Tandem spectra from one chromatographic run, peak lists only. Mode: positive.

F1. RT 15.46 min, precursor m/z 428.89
142.964:662,167.156:1110,218.178:839,235.219:3628,238.804:3213,266.247:2158,291.061:776,293.198:10000,302.285:4463,315.170:1633,316.297:2255,317.319:950,319.759:944,350.025:742,356.420:1270,359.083:720,381.685:715,388.211:1448,391.027:633,396.363:999,410.221:3865,411.062:1792

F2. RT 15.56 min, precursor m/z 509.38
184.945:4370,259.211:6035,260.251:1190,262.761:577,285.904:554,323.251:776,337.351:571,347.207:10000,348.186:544,358.274:2793,358.942:734,373.112:507,387.140:1052,432.295:535,439.355:1792,449.302:699,454.841:970,455.913:842,472.846:679,477.421:1432,491.465:4902,492.682:582

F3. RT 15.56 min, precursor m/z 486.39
318.373:1646,324.004:4912,339.863:3782,350.063:3386,350.735:6997,395.259:2360,402.998:2192,412.170:2600,413.762:2788,426.946:2864,430.043:3149,433.988:1580,440.436:3818,445.212:3872,451.305:1770,454.296:6045,455.526:1705,459.229:5889,466.705:2852,468.146:8940,469.372:3108,477.170:10000

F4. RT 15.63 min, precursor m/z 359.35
106.048:4270,165.214:2135,184.955:10000,191.155:4026,192.021:3445,205.135:3083,219.747:1803,229.133:1982,237.234:1403,238.012:2036,245.241:2966,245.882:1504,247.271:3691,264.754:4480,285.171:4348,302.083:2893,303.186:2161,305.798:2048,327.233:4595,337.418:2443,344.230:2820,350.302:2222

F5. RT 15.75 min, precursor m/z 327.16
173.148:1267,187.176:251,197.156:470,211.269:244,225.150:734,233.143:529,241.285:394,250.941:1006,267.251:10000,285.149:728,309.258:735

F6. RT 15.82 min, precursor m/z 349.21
149.010:236,177.186:1252,233.159:287,249.316:3066,251.083:348,255.186:369,257.194:550,265.020:403,278.245:331,285.074:365,287.316:575,288.759:310,292.105:250,308.050:220,313.260:422,317.199:10000,319.133:610,330.968:2581,334.372:616

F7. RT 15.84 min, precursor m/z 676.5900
347.281:483,364.406:201,365.323:1322,366.426:843,373.968:264,422.369:271,513.515:3132,514.395:10000,515.318:1401,578.299:435,586.360:224,629.120:352,630.219:211,654.834:273,658.388:586,659.516:263

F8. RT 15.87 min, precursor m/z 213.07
70.040:245,109.103:201,121.097:467,122.875:559,135.101:586,142.975:224,149.151:466,151.134:267,155.173:277,157.087:1037,159.191:709,163.064:10000,170.072:230,171.068:2303,180.888:4690,183.114:1338,184.150:752,185.008:2325,194.168:788,195.063:8784,198.137:302,198.959:292

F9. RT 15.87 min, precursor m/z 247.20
95.070:310,107.147:264,120.957:291,123.007:354,133.114:252,151.154:557,158.918:1672,161.182:845,173.097:1240,175.148:327,177.187:630,187.134:879,191.244:1005,201.235:958,203.185:10000,211.202:358,218.892:567,229.152:3477

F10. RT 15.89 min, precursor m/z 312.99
91.018:3032,120.908:668,135.129:858,149.078:10000,177.028:2544,213.087:607,227.184:654,237.833:1603,243.037:1445,249.269:695,252.908:1426,254.055:848,260.797:881,267.062:1920,268.153:2365,274.819:717,276.174:1040,277.187:1610,280.094:974,295.261:1120,304.220:783,311.329:517

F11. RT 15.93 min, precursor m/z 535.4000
185.166:2323,187.058:406,203.042:8804,204.151:361,236.986:1366,259.127:10000,260.163:1216,277.229:339,357.430:378,373.217:4065,374.344:850,399.179:7529,439.216:2006,451.389:709,460.167:623,484.229:433,503.669:478,512.827:459,516.719:388,517.557:1582,525.655:1153,527.172:403

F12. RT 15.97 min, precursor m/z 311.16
121.067:881,142.877:2905,169.117:1212,175.031:3979,179.058:875,199.090:934,211.177:2134,217.096:1661,219.149:2125,234.966:1675,237.228:1399,241.076:1104,253.320:1048,269.282:1476,275.102:7656,275.838:1042,278.837:2505,283.233:1234,283.888:975,287.844:1170,293.312:10000,298.874:912

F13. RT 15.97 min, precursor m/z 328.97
174.927:603,176.920:480,184.789:595,204.143:433,207.183:700,209.224:889,221.084:413,223.077:709,250.844:2856,252.936:2302,268.265:10000,269.144:1321,270.141:470,273.271:1054,275.206:673,279.151:411,284.193:524,285.711:684,298.987:701,311.218:5811,316.291:760,319.221:1329

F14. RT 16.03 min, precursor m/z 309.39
94.978:714,119.129:495,133.162:394,144.896:439,161.159:445,174.971:502,199.016:479,207.228:981,217.217:740,225.270:528,236.122:753,245.134:431,249.171:2123,259.070:1250,261.134:441,273.170:6035,277.302:10000,279.283:407,281.013:625,291.281:7886,292.274:436,299.850:1016

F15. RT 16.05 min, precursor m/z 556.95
195.223:2148,257.139:4050,303.126:1700,304.860:3735,335.266:3469,358.163:3313,363.000:2820,367.314:3054,394.781:8301,421.014:9287,443.307:2191,455.964:4219,497.388:4373,499.139:2252,501.245:3594,504.681:1722,510.218:2294,511.040:3230,520.128:4587,524.617:3704,537.505:3958,538.270:10000

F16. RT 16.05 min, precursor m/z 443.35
399.234:10000,400.364:4197,413.261:1170,414.233:762,415.271:369,416.271:221,427.343:212

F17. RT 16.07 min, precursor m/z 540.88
238.804:1893,239.901:1600,257.307:1305,264.999:1460,313.702:4397,356.059:1217,358.792:851,446.070:608,449.347:6826,461.272:795,466.011:634,481.179:10000,482.264:2517,502.341:1849,503.994:778,505.508:1378,522.224:1254,523.056:917,523.764:680,526.280:1141,531.383:2065,532.186:695

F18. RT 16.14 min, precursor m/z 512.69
204.154:6367,233.220:3445,241.066:3257,255.209:5845,267.087:7534,350.309:2255,353.250:2319,366.266:2620,417.962:5112,437.446:9492,444.915:4636,456.297:6196,461.503:5947,467.237:2964,476.315:3208,477.338:2086,480.291:4119,489.839:2416,494.345:10000,495.502:8716,502.304:3027,503.334:4963

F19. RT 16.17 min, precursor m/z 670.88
283.072:3281,399.225:5825,449.187:3269,471.260:5635,491.251:5835,496.298:6128,500.198:3494,522.453:4360,535.260:7856,557.464:6187,580.431:10000,581.164:5684,596.102:4905,600.189:8140,626.727:3223,629.951:7451,635.338:8022,636.141:5532,638.428:6064,652.340:7632,653.405:9741,654.746:3562

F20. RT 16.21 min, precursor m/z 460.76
176.941:1126,191.230:3630,223.147:557,226.218:1543,277.330:798,278.911:759,290.788:10000,297.843:1768,331.263:1033,341.277:888,383.466:676,394.133:726,408.876:974,411.401:1093,412.367:741,414.850:540,425.521:1136,428.723:1127,442.422:3179,443.194:1628,451.787:1152,452.393:621

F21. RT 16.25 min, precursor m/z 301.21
106.966:598,109.076:649,135.091:601,159.053:1255,161.169:1970,169.202:606,187.089:1121,191.096:1260,199.092:2073,201.229:1888,213.063:1649,215.254:1014,223.172:682,227.165:1986,231.165:1233,240.193:10000,241.027:644,243.031:1632,255.077:2622,265.210:4568,273.343:824,283.292:9385

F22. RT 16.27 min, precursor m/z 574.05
215.233:3831,295.178:1320,302.209:2491,331.220:8350,364.062:2443,388.234:2306,437.308:3037,465.309:2025,481.492:3811,493.152:1528,495.806:1815,513.375:2039,523.145:2344,527.118:1969,530.578:1569,534.690:3831,537.436:2261,543.517:2222,544.515:3896,550.694:3110,555.382:10000,556.966:1904

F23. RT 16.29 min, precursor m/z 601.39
198.991:1180,228.894:272,241.034:311,252.884:227,270.976:10000,272.085:555,289.100:516,345.086:4038,346.194:466,583.288:1024,584.358:201

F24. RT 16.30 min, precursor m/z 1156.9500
441.785:662,443.099:457,487.395:539,601.210:10000,622.611:425,674.478:539,748.645:598,770.637:844,809.365:993,817.035:551,827.123:2126,839.954:977,841.196:395,844.813:666,884.971:699,907.726:618,913.745:370,994.565:1010,1020.444:1207,1066.912:527,1138.854:6304,1139.477:6699

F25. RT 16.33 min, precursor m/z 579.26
248.942:382,341.171:1005,353.333:10000,561.260:4998

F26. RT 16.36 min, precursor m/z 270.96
88.099:532,115.971:711,125.135:1205,135.145:626,140.953:917,153.114:676,171.073:363,185.065:2155,189.228:665,190.955:683,195.038:1783,201.219:2922,209.941:468,211.069:1037,213.217:1659,221.076:894,229.254:1951,239.135:1719,240.293:2659,253.132:10000,256.256:778,262.859:4827

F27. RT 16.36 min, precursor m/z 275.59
90.926:1038,104.990:3225,119.012:3406,121.116:1072,131.010:1683,133.138:5962,142.901:948,144.964:3938,147.122:4819,157.171:1920,158.992:10000,161.047:6655,171.174:2113,173.058:6509,181.078:877,183.136:1399,197.209:2607,215.137:2515,229.192:2474,233.216:1337,239.172:5532,257.183:8467

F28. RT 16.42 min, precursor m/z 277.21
92.973:1537,95.027:1768,106.963:2554,121.133:4092,135.115:9316,147.082:2075,149.095:10000,159.061:2629,161.076:2059,163.176:4885,175.163:3540,177.165:4060,189.176:1691,194.963:1913,203.206:2561,207.012:2556,213.211:1583,221.200:5444,231.156:3147,235.142:2654,241.195:4277,259.286:8813

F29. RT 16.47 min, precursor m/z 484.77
324.795:1417,349.242:539,365.304:2205,391.365:779,395.795:1266,401.367:573,403.172:912,422.232:833,423.345:10000,424.422:4099,425.380:668,439.214:1561,440.321:675,448.469:1427,452.355:1082,455.517:1329,462.949:2727,466.385:1024,467.240:1083,469.245:835,475.300:778,476.256:790

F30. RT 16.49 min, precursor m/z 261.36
82.961:480,84.980:1860,108.939:1550,112.973:3044,115.040:1193,118.953:872,120.879:578,145.101:659,147.136:4475,158.843:474,161.133:2666,163.001:473,172.935:1045,179.145:451,185.071:952,187.197:3074,201.167:1810,215.167:2334,219.096:846,225.248:2072,231.035:491,243.183:10000

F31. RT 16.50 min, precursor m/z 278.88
107.040:2607,122.071:2698,130.894:1704,135.126:5811,135.851:3828,148.030:3484,149.119:6733,150.151:10000,163.135:3044,164.073:2034,167.112:3457,178.133:2925,207.076:2554,208.045:2700,229.132:1997,232.153:2063,233.174:2561,240.205:2695,242.130:9106,247.087:2214,260.205:3809,261.301:9033

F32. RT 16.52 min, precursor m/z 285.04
88.029:2361,102.042:323,132.861:265,161.120:245,175.080:616,177.176:1478,196.827:270,211.260:299,213.079:507,215.197:399,222.932:327,229.191:482,235.109:1764,237.161:325,240.288:1179,243.008:554,249.191:238,252.806:3879,257.192:738,267.027:10000,269.088:285,269.935:1193

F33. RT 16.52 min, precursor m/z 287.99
88.042:2407,106.014:10000,121.015:403,122.083:1199,135.177:378,147.830:614,159.895:520,175.145:1808,176.136:2316,177.187:889,189.212:1615,192.032:613,203.145:2147,204.194:3696,216.231:398,227.154:2717,241.254:514,243.970:841,249.220:1121,270.076:4390,273.271:370,278.032:2202

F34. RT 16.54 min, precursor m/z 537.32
185.109:1692,203.125:10000,204.072:481,259.148:7021,260.179:583,277.131:277,313.382:273,323.182:385,357.443:342,375.412:2240,376.182:572,385.222:286,401.323:540,429.457:815,443.307:361,477.134:488,480.268:242,481.315:422,502.684:294,505.240:451,518.958:570,519.774:791

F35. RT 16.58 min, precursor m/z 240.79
71.885:685,97.055:565,108.036:1366,129.141:1885,131.089:531,133.013:3682,146.889:1112,157.112:816,159.058:1381,163.113:1719,165.193:826,170.190:723,178.046:1102,180.861:551,183.204:721,193.968:594,195.215:4697,197.038:1010,199.120:5332,208.876:847,213.054:513,223.126:10000

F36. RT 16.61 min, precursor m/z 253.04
85.050:268,95.100:568,109.127:266,111.088:415,116.991:303,127.020:260,136.967:778,142.889:274,147.066:371,161.168:350,169.183:670,177.171:555,181.134:347,189.131:422,195.073:1835,197.086:695,205.215:267,211.078:291,217.213:4795,225.165:6992,235.214:10000,250.306:316

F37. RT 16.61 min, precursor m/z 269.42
94.951:643,108.852:773,159.097:1030,174.122:1708,177.139:2566,182.890:1868,185.238:1082,187.185:2251,194.977:2563,196.034:990,205.142:2043,209.176:6475,209.943:3108,212.957:2734,219.124:880,223.127:2908,231.242:2059,235.207:915,251.087:10000,252.267:3508,252.994:1812,267.743:1116

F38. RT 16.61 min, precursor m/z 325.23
105.083:450,113.025:396,152.863:1133,161.012:434,171.059:829,173.117:1178,189.836:422,191.225:620,211.141:852,218.955:907,253.321:1037,265.261:776,266.215:1909,269.225:938,275.252:1259,283.139:571,289.197:4465,293.182:3542,298.200:407,305.273:1389,307.273:10000,310.785:1154

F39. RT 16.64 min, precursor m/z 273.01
119.147:543,131.014:416,132.989:1729,145.037:356,159.112:555,160.192:398,162.982:529,171.150:719,172.206:307,174.127:900,175.043:669,184.886:3491,195.244:1146,213.224:819,215.235:1194,218.819:345,227.236:305,230.841:420,237.278:537,245.051:1041,255.239:10000,256.309:374

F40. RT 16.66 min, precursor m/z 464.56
182.186:1753,253.212:1635,273.186:5073,293.047:6294,311.274:1232,326.913:1362,371.028:2119,378.218:2399,381.266:6206,382.289:10000,383.289:3962,385.335:3340,389.349:1952,396.946:2244,403.176:1932,404.318:6099,428.186:2615,429.334:2141,433.037:2006,435.757:6167,446.233:3862,447.709:2832

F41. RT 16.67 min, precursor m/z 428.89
140.059:2766,145.091:452,218.270:401,232.988:690,239.137:483,243.286:701,263.202:394,277.092:10000,277.727:2438,293.185:5693,302.193:1190,309.751:331,331.304:332,332.004:505,347.385:604,357.288:634,368.425:603,384.323:591,394.933:526,400.978:441,411.445:1991,414.674:1276

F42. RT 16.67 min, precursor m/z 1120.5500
613.448:1172,614.620:253,673.452:10000,674.578:1192,944.534:1078,945.522:248,1060.620:229

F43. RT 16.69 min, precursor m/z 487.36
176.912:609,185.143:4065,202.930:10000,204.050:917,259.047:7905,267.181:267,271.249:348,324.687:417,351.275:1246,352.228:308,409.892:202,414.682:214,425.290:225,427.514:264,429.315:296,441.293:720,451.693:276,455.415:401,468.662:548,469.395:1580

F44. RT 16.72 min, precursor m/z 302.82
159.021:1241,161.152:856,163.075:1447,172.930:1165,188.181:1560,197.175:1034,199.255:946,201.183:1273,202.210:1305,213.151:1746,226.216:2021,237.179:1554,238.283:5029,242.303:2532,243.212:1389,247.146:1313,256.048:3462,257.223:1487,259.073:698,266.160:4673,284.310:10000,285.256:7144

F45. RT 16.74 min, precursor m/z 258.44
75.918:1862,85.067:1609,88.051:10000,88.998:8994,89.962:9131,97.026:250,102.071:1103,103.977:1130,107.080:302,139.125:363,145.113:381,171.072:304,176.133:337,185.005:293,199.099:1028,201.054:320,212.195:261,221.846:396,223.225:674,240.220:5210,241.150:2445,247.826:463

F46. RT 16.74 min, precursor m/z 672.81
248.796:687,276.332:616,313.099:831,387.467:742,421.306:760,457.025:1110,486.531:715,536.907:3523,538.607:873,564.949:617,566.434:1306,599.437:1700,613.181:10000,613.822:4480,616.304:672,629.139:652,635.932:1625,637.327:711,640.297:616,641.321:847,654.527:2046,655.321:1733

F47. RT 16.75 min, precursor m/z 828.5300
445.250:275,671.407:1616,672.488:746,708.729:468,731.435:10000,732.545:3127,768.457:6377,769.562:2910

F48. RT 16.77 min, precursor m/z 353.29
122.943:250,135.097:374,137.015:255,147.152:308,149.138:300,159.041:417,161.134:264,163.136:560,165.135:250,173.142:659,177.039:428,187.095:345,233.293:238,243.192:3328,245.271:212,261.124:10000,263.179:620,279.220:1505,317.182:364,335.252:2379

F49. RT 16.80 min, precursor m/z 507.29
177.014:2170,194.972:10000,269.010:566,313.185:2147,353.273:663,415.267:4211,433.277:243,489.252:7642

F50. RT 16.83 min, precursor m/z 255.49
84.955:366,87.922:10000,102.067:2715,237.183:364

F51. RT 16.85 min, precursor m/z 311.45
108.141:915,121.057:1664,134.161:1370,142.983:2108,148.940:1405,162.930:1893,173.174:1600,174.997:2205,176.072:1304,177.076:2522,190.135:1898,198.985:1643,229.074:1288,237.240:898,255.112:2700,268.962:1355,275.237:7275,279.035:3232,283.035:801,284.195:826,293.193:10000,294.358:5225

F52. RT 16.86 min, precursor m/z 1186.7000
365.122:718,569.089:824,633.293:467,637.446:432,671.918:624,672.527:424,673.695:455,674.483:276,675.497:2177,750.900:709,874.889:358,1072.442:2272,1086.862:2274,1088.807:526,1092.503:213,1110.485:931,1116.638:922,1142.716:1210,1151.402:10000

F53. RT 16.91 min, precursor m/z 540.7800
188.226:1053,194.133:605,259.213:1705,325.327:9951,326.333:10000,327.204:987,354.119:675,376.322:751,378.166:1616,389.480:806,397.280:2515,423.351:1863,424.200:714,468.501:1405,484.827:1764,496.562:2856,504.271:660,511.365:783,522.089:4519,522.699:1729,523.312:1340,525.103:942

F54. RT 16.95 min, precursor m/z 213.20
80.905:381,82.966:304,85.116:377,95.039:1082,97.008:1697,106.952:479,109.121:396,111.054:1558,135.088:248,138.955:452,141.033:399,145.079:257,157.128:1376,163.032:7358,166.872:3420,168.087:320,171.043:939,177.150:1284,181.191:1049,183.155:747,195.005:10000,198.187:928

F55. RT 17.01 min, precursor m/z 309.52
116.966:864,137.087:464,159.140:297,165.198:214,174.959:530,185.206:241,200.011:259,209.229:446,231.107:1353,235.998:413,237.296:308,241.303:492,253.023:359,259.135:606,263.931:329,273.102:326,277.053:10000,278.167:863,291.193:3879,292.189:660,306.808:542,307.947:1062

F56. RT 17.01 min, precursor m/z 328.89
135.074:2161,163.110:2566,173.017:3008,174.924:4858,209.168:1556,222.891:1407,229.187:1672,230.022:1164,237.205:3735,240.819:1713,246.148:1218,250.894:5527,252.870:9995,255.217:2734,268.286:10000,274.243:2554,286.119:1774,292.953:2722,296.280:6655,311.164:3418,313.310:1132,320.281:3484

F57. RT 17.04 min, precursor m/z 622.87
237.085:2737,276.700:3079,321.383:2825,362.272:3096,388.352:3884,394.077:3335,403.476:2715,416.366:4548,442.422:4744,449.444:3208,479.748:6675,514.369:5288,522.303:6851,537.258:6733,538.459:3296,562.486:6841,563.842:5337,565.572:3462,587.295:3765,604.137:5132,605.377:10000,614.565:3188

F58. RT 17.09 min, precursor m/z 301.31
106.869:787,117.135:673,145.051:2117,159.048:1145,165.072:633,167.192:674,173.211:2289,175.116:1081,185.104:1681,217.041:769,221.033:827,231.137:693,237.202:741,239.085:1085,240.226:5410,241.255:4209,242.725:602,245.293:1185,255.188:1963,265.147:4814,265.906:893,283.195:10000

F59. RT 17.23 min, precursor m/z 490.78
157.101:1141,256.166:696,281.226:1381,293.295:10000,320.295:780,355.003:1754,355.934:1803,387.758:1046,390.696:696,406.403:1017,410.060:1212,431.029:989,433.404:823,439.455:1218,445.003:673,446.206:777,446.996:1711,460.223:721,462.353:928,472.898:3433,480.943:1947,482.095:1001

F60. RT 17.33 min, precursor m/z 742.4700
585.476:692,586.443:359,601.401:201,645.448:10000,646.440:2834,682.459:2502,683.545:915

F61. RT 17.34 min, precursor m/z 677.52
347.125:470,365.183:1300,421.268:573,515.352:10000,516.338:2559

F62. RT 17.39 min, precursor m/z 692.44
456.324:250,500.263:2100,501.371:638,560.337:10000,561.359:3030,631.377:532

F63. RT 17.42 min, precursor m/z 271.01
87.993:2837,92.924:707,125.107:382,129.070:614,133.029:1158,135.062:780,142.840:1536,153.109:1572,167.053:561,173.032:2063,174.927:2268,184.951:565,197.155:908,208.874:522,214.933:1624,224.153:889,225.285:6011,229.060:1848,235.285:2379,240.067:837,253.121:10000,265.954:868

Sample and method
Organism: Okeania erythroflocculosa
MS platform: LTQ Advantage Max spectrometer
Sample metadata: method: LTQ Advantage Max
Data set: Cyanobacteria, Okeania erythroflocculosa
